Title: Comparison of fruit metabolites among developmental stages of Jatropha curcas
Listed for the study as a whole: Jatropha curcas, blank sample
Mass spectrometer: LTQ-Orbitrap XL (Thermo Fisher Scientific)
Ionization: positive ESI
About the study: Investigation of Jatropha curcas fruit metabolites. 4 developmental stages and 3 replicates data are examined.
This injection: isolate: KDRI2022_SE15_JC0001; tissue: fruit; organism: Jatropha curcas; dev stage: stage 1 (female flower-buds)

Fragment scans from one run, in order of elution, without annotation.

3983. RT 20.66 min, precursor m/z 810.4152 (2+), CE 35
666.043|203,680.025|959,722.638|228,736.365|1000,737.014|657
788.060|283,793.568|90,801.791|512,802.438|205,1065.453|139
1164.480|309,1165.528|188,1221.456|182,1222.467|89

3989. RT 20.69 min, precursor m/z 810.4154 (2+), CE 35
666.049|133,680.047|631,722.626|161,736.551|1000,737.407|125
787.778|108,788.433|99,801.779|338,802.508|131,1065.525|89
1164.428|211,1165.482|135,1221.497|94,1222.605|66

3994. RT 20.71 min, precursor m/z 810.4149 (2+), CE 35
666.130|198,680.079|844,681.144|139,722.336|127,722.956|96
736.341|1000,736.946|669,737.565|275,788.168|258,801.802|232
1065.377|113,1164.469|280,1165.494|186,1221.508|134

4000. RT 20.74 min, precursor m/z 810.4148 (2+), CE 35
666.125|208,680.128|785,681.113|145,722.558|179,736.387|1000
737.139|942,788.117|210,793.068|68,801.798|259,1065.604|105
1164.515|281,1165.516|169,1166.526|70,1221.515|116

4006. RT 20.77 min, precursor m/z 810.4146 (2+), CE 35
665.824|112,666.501|162,679.779|467,680.522|541,722.670|225
736.296|1000,736.919|877,737.535|284,788.052|289,801.859|271
1065.393|119,1164.438|349,1165.497|226,1221.551|144

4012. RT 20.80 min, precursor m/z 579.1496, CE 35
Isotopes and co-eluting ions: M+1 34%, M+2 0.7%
247.104|235,271.110|155,289.196|282,291.077|604,301.041|277
409.018|992,410.084|207,411.164|251,426.926|1000,428.025|135
435.160|377,439.029|120,452.979|583,561.043|542

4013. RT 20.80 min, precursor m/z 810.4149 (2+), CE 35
666.019|245,680.027|864,722.731|219,736.389|1000,737.007|668
787.814|146,788.425|134,801.762|465,802.462|154,994.459|102
1065.405|133,1164.519|384,1165.492|174,1221.515|158

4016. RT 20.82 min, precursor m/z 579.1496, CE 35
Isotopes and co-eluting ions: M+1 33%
247.072|202,271.072|153,289.074|269,291.053|571,301.042|242
409.056|1000,410.134|146,411.119|222,426.984|921,428.089|120
435.100|282,439.040|118,452.963|511,561.069|541

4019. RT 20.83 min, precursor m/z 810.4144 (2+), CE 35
665.849|155,666.460|120,679.794|497,680.496|441,722.626|244
736.362|1000,737.004|818,788.098|302,793.760|88,801.937|680
1065.392|140,1164.420|351,1165.532|215,1221.559|150

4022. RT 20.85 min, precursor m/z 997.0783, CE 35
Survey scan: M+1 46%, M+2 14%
303.071|224,337.048|451,339.092|285,383.081|797,410.974|280
438.940|1000,463.062|445,466.989|400,484.935|448,491.004|910
492.081|196,498.948|327,517.002|193,978.870|196

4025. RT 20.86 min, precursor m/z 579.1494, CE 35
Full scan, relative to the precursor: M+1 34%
247.093|185,271.065|105,275.085|100,287.144|96,289.072|212
291.164|409,301.122|245,409.097|1000,411.188|209,426.995|866
435.075|337,438.982|123,453.103|490,560.980|456

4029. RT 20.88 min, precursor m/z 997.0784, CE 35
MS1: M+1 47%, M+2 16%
303.071|206,337.078|417,339.085|289,383.068|787,411.018|302
438.945|1000,440.044|210,452.986|214,462.998|371,466.953|359
484.909|378,491.052|860,498.913|281,978.831|217

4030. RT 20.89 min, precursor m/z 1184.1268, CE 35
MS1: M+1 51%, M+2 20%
996.834|1000,998.028|62

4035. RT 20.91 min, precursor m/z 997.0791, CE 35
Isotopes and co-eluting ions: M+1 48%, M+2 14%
303.091|234,337.035|427,339.070|338,383.044|745,410.894|268
438.971|1000,452.978|195,463.089|384,466.954|366,484.970|454
491.037|958,499.042|260,517.030|195,978.812|231

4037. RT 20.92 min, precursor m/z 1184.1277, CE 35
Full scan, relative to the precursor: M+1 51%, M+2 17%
438.991|11,491.190|23,996.382|136,997.026|1000

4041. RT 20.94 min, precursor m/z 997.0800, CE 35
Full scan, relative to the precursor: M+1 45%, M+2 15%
303.110|245,337.042|468,339.181|299,366.996|207,383.075|744
411.020|282,438.929|1000,453.028|191,463.092|379,466.944|394
484.942|449,491.056|964,498.915|307,978.892|215

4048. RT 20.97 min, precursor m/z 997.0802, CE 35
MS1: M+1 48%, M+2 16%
303.053|261,337.016|314,339.077|246,383.007|693,410.925|264
438.984|808,452.954|172,463.079|343,466.926|356,484.928|350
491.024|1000,498.980|258,517.017|198,978.882|248

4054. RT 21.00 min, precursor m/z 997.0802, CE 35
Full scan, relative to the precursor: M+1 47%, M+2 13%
303.077|234,337.055|341,339.066|225,383.122|676,410.915|246
438.924|1000,452.948|189,463.045|329,466.939|348,484.876|366
491.021|980,498.915|257,516.972|209,978.902|214

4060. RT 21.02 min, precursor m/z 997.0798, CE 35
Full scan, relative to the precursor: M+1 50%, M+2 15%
337.034|367,339.114|311,383.006|693,410.921|253,438.956|881
452.976|204,463.053|368,466.966|382,484.909|358,491.044|1000
492.003|184,498.943|256,516.948|230,978.854|252

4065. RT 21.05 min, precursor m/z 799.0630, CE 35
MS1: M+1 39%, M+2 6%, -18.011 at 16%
235.063|36,245.095|35,247.160|24,273.032|54,275.100|41
301.051|30,319.055|111,337.037|1000,338.125|106,445.101|42
463.098|80,762.904|24,780.912|96,782.026|28

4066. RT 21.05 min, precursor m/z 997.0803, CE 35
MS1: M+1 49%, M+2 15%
303.070|243,337.060|345,339.069|301,383.027|628,410.968|230
438.953|833,463.104|351,466.920|260,484.916|385,490.987|1000
492.097|188,498.974|232,516.994|215,978.898|163

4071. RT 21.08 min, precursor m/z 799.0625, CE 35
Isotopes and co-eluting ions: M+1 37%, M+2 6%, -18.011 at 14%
235.028|47,245.122|39,247.148|23,272.998|48,275.151|44
301.039|35,319.022|102,337.005|1000,338.020|109,427.025|22
445.062|39,463.011|89,762.978|23,780.937|104

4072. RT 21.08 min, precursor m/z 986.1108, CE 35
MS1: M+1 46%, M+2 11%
337.112|30,780.908|61,798.955|1000,800.016|25

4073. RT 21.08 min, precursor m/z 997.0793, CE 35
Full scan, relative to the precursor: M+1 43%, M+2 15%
303.180|189,337.075|341,339.057|261,367.035|166,383.048|638
410.881|253,438.909|775,463.049|317,466.979|315,484.978|313
491.013|1000,498.980|239,516.972|389,978.838|285

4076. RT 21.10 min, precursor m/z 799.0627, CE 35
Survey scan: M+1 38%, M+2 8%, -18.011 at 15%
235.031|45,245.099|31,246.953|27,273.060|65,275.086|33
301.083|24,319.003|101,337.010|1000,338.064|107,444.981|38
463.053|70,762.926|23,780.928|98,781.998|26

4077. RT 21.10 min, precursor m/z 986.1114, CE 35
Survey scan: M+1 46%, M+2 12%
337.081|30,780.891|45,798.927|1000,799.865|39

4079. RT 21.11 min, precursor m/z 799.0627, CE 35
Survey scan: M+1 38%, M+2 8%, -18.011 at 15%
235.116|37,245.019|37,273.038|78,275.077|40,319.056|136
320.093|81,337.051|1000,338.076|667,444.971|34,446.057|56
463.038|58,464.145|99,763.957|50,782.099|178

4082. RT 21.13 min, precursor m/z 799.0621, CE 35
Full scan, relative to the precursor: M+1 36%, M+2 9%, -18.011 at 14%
235.017|45,245.074|30,247.156|33,273.025|57,275.059|34
290.991|24,300.947|29,319.026|104,337.025|1000,338.063|108
444.935|31,463.112|70,762.911|28,780.873|84

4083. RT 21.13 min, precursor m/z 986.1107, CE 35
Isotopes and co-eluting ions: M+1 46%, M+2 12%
337.049|29,780.972|46,798.911|1000,799.770|14

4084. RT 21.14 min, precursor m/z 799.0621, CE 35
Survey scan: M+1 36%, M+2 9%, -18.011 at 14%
235.039|32,245.016|36,247.112|27,273.077|42,275.125|40
301.010|29,318.993|102,337.031|1000,338.052|141,445.098|33
463.001|69,762.936|23,780.914|83,781.986|28

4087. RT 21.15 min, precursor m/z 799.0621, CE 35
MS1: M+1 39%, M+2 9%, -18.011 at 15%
235.029|29,244.996|38,247.019|22,273.002|37,275.140|47
301.062|33,318.999|97,337.046|1000,338.044|114,445.044|41
463.093|65,762.831|31,780.891|74,781.958|25

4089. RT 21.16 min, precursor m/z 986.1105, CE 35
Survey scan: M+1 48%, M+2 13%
337.067|29,780.966|48,798.953|1000,800.062|24

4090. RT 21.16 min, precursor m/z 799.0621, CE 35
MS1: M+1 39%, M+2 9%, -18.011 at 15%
235.071|32,245.062|47,247.051|26,273.121|54,275.096|43
300.976|27,319.110|102,337.056|1000,338.092|130,339.038|21
445.056|31,463.008|68,781.066|71,782.049|28

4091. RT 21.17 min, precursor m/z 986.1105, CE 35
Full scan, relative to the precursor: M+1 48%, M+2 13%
337.112|56,780.993|22,782.049|50,798.909|285,800.019|1000
968.852|12

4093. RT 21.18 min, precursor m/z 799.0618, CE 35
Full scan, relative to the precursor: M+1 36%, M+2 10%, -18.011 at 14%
234.978|32,245.083|43,247.105|35,273.044|60,275.172|45
301.108|32,319.013|99,337.019|1000,338.046|94,445.101|41
463.078|71,763.000|21,780.919|85,782.040|25

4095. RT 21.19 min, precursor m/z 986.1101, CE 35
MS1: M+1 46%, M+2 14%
337.122|31,780.980|55,798.914|1000,799.958|15,967.499|10

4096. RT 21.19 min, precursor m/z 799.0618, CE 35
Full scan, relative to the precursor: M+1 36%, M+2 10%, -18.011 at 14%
235.103|34,245.095|38,247.077|30,272.987|48,275.064|30
301.002|29,319.014|98,337.052|1000,337.996|138,339.039|22
444.936|36,463.097|61,780.945|86,782.050|37

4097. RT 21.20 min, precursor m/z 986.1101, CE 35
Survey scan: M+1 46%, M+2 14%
337.073|48,338.096|36,781.234|32,782.132|45,799.094|281
800.102|1000,967.997|23,969.089|18

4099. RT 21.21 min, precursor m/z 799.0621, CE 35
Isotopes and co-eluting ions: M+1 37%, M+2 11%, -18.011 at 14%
235.108|32,245.107|36,247.074|24,273.054|48,275.120|41
300.978|31,318.986|117,337.063|1000,338.066|104,445.002|38
463.084|77,762.948|29,780.935|87,782.034|29

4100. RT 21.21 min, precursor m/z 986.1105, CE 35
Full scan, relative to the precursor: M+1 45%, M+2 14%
337.158|27,780.970|46,798.950|1000,799.915|19

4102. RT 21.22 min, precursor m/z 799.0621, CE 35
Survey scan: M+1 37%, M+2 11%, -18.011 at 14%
235.116|40,245.062|30,247.108|30,273.081|53,275.089|38
301.115|30,318.997|99,337.017|1000,338.020|138,339.113|29
445.052|43,463.084|87,780.911|86,782.035|34

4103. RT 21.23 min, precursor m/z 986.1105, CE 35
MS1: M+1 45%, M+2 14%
337.031|59,338.039|24,781.100|35,782.066|43,798.401|59
799.126|791,800.004|1000

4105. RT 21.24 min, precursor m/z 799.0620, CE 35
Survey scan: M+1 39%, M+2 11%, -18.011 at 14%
235.080|43,245.127|38,247.200|27,273.059|62,275.086|46
301.013|36,319.032|128,337.052|1000,338.115|120,445.057|40
463.144|65,762.884|23,780.888|96,781.931|35

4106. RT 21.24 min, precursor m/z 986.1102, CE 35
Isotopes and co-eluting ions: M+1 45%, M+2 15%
337.049|29,780.969|50,798.957|1000,799.920|16,967.532|10

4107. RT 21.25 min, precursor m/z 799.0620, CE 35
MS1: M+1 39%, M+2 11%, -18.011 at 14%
235.022|33,245.028|42,247.044|23,273.040|58,275.064|41
301.176|23,318.993|102,337.010|1000,338.053|143,339.072|21
445.000|38,463.027|80,780.967|107,781.992|40

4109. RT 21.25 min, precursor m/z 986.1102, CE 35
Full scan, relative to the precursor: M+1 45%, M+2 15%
336.926|21,338.027|15,780.948|38,781.802|22,798.381|33
799.194|478,800.117|1000,932.799|16,968.287|12

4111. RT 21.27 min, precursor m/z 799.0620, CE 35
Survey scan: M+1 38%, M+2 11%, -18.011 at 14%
235.031|36,245.097|36,247.131|24,273.079|56,275.229|45
300.972|33,319.015|100,337.072|1000,337.993|148,445.018|26
463.000|68,762.932|26,780.921|83,782.050|32

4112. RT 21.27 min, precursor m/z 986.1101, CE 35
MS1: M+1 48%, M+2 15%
337.029|31,780.913|50,798.935|1000,800.047|27

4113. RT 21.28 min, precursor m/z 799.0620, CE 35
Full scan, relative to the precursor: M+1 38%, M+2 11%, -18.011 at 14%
234.999|31,245.064|35,247.157|25,273.034|61,275.096|51
290.989|26,301.114|31,319.031|111,337.023|1000,338.052|139
444.949|39,462.984|71,780.996|96,782.027|28

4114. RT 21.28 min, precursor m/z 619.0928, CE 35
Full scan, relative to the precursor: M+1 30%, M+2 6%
191.078|121,209.155|68,213.051|51,219.053|31,233.129|34
237.046|1000,243.069|14,261.042|221,278.987|335,297.013|60
430.981|68,448.953|852,466.788|18,600.980|19

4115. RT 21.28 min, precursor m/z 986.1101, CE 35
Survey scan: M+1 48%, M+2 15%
336.916|49,338.030|33,528.441|11,782.158|49,799.143|434
800.003|1000,800.606|13,916.059|10,968.284|16

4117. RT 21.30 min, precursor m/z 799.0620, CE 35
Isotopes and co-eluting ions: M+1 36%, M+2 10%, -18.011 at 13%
235.032|31,245.089|37,273.036|48,275.110|55,291.003|24
301.097|34,318.993|113,337.055|1000,338.052|99,444.986|39
463.095|76,762.954|27,780.881|80,781.995|27

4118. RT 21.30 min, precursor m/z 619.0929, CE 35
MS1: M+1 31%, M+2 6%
191.034|128,209.142|58,212.985|51,219.117|19,233.025|32
237.039|1000,261.100|213,279.055|297,296.971|66,319.156|20
431.047|59,448.977|841,449.996|23,466.932|19

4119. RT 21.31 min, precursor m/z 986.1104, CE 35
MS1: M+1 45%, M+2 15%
337.042|23,780.901|53,798.986|1000,799.905|20

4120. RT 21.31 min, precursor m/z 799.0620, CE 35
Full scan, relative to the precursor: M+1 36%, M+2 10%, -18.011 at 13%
235.069|32,245.018|39,273.077|54,275.122|39,291.103|22
301.038|38,319.001|105,337.010|1000,338.130|150,339.134|26
445.015|37,463.052|65,780.974|97,781.985|26

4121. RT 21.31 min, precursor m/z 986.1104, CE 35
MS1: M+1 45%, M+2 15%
336.992|50,338.174|37,781.700|56,798.963|413,800.077|1000
933.843|13,967.968|26

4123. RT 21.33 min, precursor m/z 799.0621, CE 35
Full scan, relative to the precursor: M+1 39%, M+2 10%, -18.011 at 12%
235.123|30,245.081|37,247.074|29,272.992|54,275.072|55
300.947|28,318.999|110,337.046|1000,338.008|106,445.034|41
463.018|61,762.995|27,780.930|94,782.007|29

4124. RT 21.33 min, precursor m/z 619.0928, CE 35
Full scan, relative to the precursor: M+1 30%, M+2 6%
191.062|133,209.168|70,213.016|49,219.114|26,233.137|33
237.056|1000,261.054|215,279.019|320,296.999|61,430.936|77
448.409|90,449.023|784,450.054|34,600.922|30

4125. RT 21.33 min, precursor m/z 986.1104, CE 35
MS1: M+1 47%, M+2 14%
337.111|24,780.950|40,798.971|1000

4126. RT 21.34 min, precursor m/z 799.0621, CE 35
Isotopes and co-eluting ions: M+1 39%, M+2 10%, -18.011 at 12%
235.124|33,245.107|35,247.013|23,273.041|51,275.009|49
291.038|21,301.015|30,319.034|97,337.014|1000,338.067|136
444.997|28,463.029|55,780.973|105,781.946|39

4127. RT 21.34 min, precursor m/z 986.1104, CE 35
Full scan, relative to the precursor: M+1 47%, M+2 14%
337.052|38,338.117|20,446.081|16,780.981|42,781.991|51
798.844|274,800.054|1000,968.715|11

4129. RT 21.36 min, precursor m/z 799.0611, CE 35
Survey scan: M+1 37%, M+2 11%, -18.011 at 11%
235.110|27,245.057|43,247.115|29,273.064|56,275.098|47
301.041|41,319.008|104,337.067|1000,338.083|115,444.988|38
463.044|73,762.981|31,780.953|96,781.981|31

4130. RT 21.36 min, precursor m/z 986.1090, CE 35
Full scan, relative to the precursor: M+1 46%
337.051|24,781.088|41,798.913|1000,799.744|11

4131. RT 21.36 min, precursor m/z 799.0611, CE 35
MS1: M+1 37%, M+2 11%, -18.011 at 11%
235.133|25,245.053|37,272.990|42,275.059|43,301.072|29
319.040|96,337.016|1000,338.089|135,338.985|20,445.018|37
463.080|64,762.814|24,780.940|99,782.011|23

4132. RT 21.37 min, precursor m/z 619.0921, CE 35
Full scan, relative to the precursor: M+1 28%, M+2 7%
191.042|128,209.108|59,213.096|59,218.976|21,233.106|29
237.125|1000,243.005|21,261.043|189,279.019|331,297.058|60
430.990|86,448.934|899,450.150|28,601.037|43

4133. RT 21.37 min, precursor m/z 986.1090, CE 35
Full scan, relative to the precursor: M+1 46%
337.016|49,338.004|28,781.410|18,782.165|38,798.972|354
800.015|1000,968.461|20

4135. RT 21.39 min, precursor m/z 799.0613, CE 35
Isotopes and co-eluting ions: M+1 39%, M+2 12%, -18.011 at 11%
235.136|38,245.095|34,247.095|23,273.065|64,275.145|54
291.138|24,301.038|28,319.025|122,337.032|1000,338.068|112
445.008|38,463.036|71,780.995|115,782.012|31

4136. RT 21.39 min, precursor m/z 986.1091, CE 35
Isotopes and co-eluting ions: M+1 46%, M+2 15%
337.088|23,781.053|43,798.914|1000,799.890|22

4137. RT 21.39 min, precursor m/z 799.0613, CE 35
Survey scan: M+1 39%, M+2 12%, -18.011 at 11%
235.047|34,245.172|33,247.100|21,273.057|57,275.103|46
301.074|25,319.060|99,336.993|1000,338.077|137,445.044|38
463.032|59,762.898|22,781.027|114,781.964|33

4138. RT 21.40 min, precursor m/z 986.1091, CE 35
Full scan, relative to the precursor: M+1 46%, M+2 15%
337.132|16,780.943|39,782.075|12,799.055|1000,799.979|247
967.478|12

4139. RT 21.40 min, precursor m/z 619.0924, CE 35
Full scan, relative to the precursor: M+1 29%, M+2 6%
191.147|116,209.023|53,212.970|51,219.115|30,233.140|72
237.057|688,261.042|215,278.920|260,297.000|78,305.041|59
431.158|54,449.059|1000,466.870|43,600.886|74

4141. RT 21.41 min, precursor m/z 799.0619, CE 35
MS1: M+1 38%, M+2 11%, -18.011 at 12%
235.053|27,245.123|48,247.072|19,273.054|54,275.138|47
291.122|19,301.099|35,318.997|106,337.006|1000,338.132|124
444.978|33,463.046|59,780.949|86,782.056|39

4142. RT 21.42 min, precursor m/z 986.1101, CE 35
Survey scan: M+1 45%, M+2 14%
337.114|23,780.956|52,799.018|1000,799.980|18

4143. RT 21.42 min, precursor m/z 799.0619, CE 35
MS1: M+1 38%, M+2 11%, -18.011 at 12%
235.016|27,245.044|39,273.078|52,275.081|45,301.063|35
319.048|95,337.009|1000,338.065|124,339.060|22,444.956|34
463.071|49,762.948|20,780.957|92,782.002|35

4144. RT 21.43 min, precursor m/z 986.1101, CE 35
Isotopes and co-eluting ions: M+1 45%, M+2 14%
337.125|16,781.040|32,781.954|13,798.927|1000,800.001|256
967.469|10

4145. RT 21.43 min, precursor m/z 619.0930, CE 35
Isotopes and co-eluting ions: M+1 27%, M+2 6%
191.066|66,209.141|27,213.019|26,233.061|61,237.064|417
243.137|28,261.012|210,278.936|213,297.111|69,305.007|91
431.123|68,449.039|1000,466.989|65,600.882|65

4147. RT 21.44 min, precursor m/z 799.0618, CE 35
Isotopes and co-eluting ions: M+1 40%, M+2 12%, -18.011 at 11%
235.128|36,245.105|46,263.137|23,273.147|55,275.050|53
291.048|24,301.029|32,318.945|112,337.069|1000,338.124|120
444.980|38,463.020|67,780.958|107,781.854|27

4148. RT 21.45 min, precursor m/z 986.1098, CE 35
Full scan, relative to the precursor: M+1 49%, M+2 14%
337.108|24,781.144|47,798.886|1000,799.942|16

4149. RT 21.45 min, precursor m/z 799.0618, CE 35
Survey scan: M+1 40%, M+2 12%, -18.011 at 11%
235.149|32,245.074|32,247.024|24,273.074|55,275.090|47
301.102|36,319.003|99,337.026|1000,338.090|136,445.059|43
463.006|57,762.917|23,780.987|97,782.039|36

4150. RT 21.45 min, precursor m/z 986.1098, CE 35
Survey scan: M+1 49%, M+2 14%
337.102|16,781.042|46,782.024|13,798.982|1000,800.005|259

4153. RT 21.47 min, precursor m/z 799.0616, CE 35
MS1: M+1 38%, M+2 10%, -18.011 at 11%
235.124|26,245.070|35,273.030|53,275.058|42,291.039|21
301.087|24,319.021|102,337.015|1000,338.067|109,445.039|38
463.087|62,762.866|23,780.966|104,782.051|32

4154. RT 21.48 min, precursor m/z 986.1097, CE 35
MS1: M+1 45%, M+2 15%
337.082|21,780.994|46,798.963|1000,799.954|19

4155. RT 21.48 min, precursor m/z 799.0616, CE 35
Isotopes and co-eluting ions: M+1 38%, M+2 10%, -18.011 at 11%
235.034|27,245.082|31,273.095|45,275.003|40,301.074|33
318.993|96,319.955|20,337.006|1000,338.073|108,445.056|32
463.038|52,762.930|27,781.025|101,782.029|27

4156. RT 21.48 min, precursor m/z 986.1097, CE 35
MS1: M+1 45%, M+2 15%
337.060|13,781.033|44,782.060|13,798.979|1000,799.976|236

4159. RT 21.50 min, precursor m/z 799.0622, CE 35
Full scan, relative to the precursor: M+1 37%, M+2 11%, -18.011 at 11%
235.009|23,245.006|39,247.053|27,273.076|49,275.121|56
290.957|24,301.016|37,319.021|101,337.004|1000,338.056|108
445.015|27,463.061|60,780.936|120,782.117|31

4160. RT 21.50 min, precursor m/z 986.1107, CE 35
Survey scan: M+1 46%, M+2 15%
337.121|20,781.016|45,798.924|1000,799.987|23

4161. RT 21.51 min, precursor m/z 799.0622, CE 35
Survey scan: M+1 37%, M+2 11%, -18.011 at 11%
234.975|23,245.102|39,272.999|48,275.093|44,300.936|25
319.060|99,337.053|1000,338.011|130,339.067|27,444.981|34
463.037|58,762.951|22,780.989|92,782.004|39

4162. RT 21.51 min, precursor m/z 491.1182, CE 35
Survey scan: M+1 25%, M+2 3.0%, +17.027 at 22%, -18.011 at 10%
147.150|56,321.096|128,327.059|40,420.199|31,473.108|1000
474.199|130,475.169|16

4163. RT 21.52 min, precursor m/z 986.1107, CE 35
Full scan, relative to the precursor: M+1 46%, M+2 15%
336.891|47,338.247|28,782.185|66,799.055|234,800.095|1000
867.334|13,950.192|12,968.049|21

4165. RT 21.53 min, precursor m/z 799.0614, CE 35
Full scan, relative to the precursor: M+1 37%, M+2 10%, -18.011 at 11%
235.079|34,245.033|45,247.098|25,263.071|20,273.095|57
275.089|46,301.040|40,319.056|103,337.046|1000,338.005|117
444.965|46,463.054|56,780.911|98,782.096|36

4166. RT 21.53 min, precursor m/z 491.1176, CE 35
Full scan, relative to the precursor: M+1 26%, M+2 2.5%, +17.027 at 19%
147.126|56,321.218|124,326.932|39,392.192|11,420.210|38
473.076|1000,474.212|182,475.272|24
